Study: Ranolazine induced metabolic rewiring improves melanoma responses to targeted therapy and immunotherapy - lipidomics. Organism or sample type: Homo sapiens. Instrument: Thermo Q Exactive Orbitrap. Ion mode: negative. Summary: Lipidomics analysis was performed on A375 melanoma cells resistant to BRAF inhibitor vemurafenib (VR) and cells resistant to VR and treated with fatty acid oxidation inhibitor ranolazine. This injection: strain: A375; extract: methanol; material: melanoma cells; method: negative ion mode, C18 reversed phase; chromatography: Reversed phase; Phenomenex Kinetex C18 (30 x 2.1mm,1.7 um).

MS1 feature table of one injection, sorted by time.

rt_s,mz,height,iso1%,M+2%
11,134.893,1.1e7,-,-
11,136.891,4.3e6,-,-
11,338.989,1.1e6,-,-
11,191.019,3.6e5,-,-
12,306.077,8.0e6,-,-
12,146.045,1.9e6,-,-
12,328.059,1.5e6,-,-
12,218.103,1.4e6,-,-
12,274.887,1.3e6,-,-
12,216.928,1.3e6,-,-
12,133.013,9.1e5,-,-
12,198.917,6.7e5,-,-
14,270.798,1.6e7,-,-
14,234.869,6.8e6,-,-
14,154.927,6.3e6,-,-
14,236.866,4.7e6,-,-
14,212.839,2.7e6,-,-
14,412.739,2.7e6,-,-
14,408.745,2.6e6,-,-
14,156.924,2.2e6,-,-
14,296.822,2.0e6,-,-
14,490.766,1.7e6,-,-
14,468.718,1.6e6,-,-
14,154.880,1.4e6,-,-
14,350.803,1.4e6,-,-
14,548.725,1.2e6,-,-
14,550.721,1.1e6,-,-
14,352.800,9.3e5,-,-
14,136.916,8.1e5,-,-
14,348.807,7.8e5,-,-
14,550.638,7.6e5,-,-
14,548.641,7.3e5,-,-
14,608.597,6.8e5,-,-
14,434.768,6.5e5,-,-
14,238.863,6.2e5,-,-
14,492.679,6.0e5,-,-
14,368.757,4.3e5,-,-
14,302.066,3.4e5,-,-
15,316.890,7.0e6,-,-
15,314.893,6.9e6,-,-
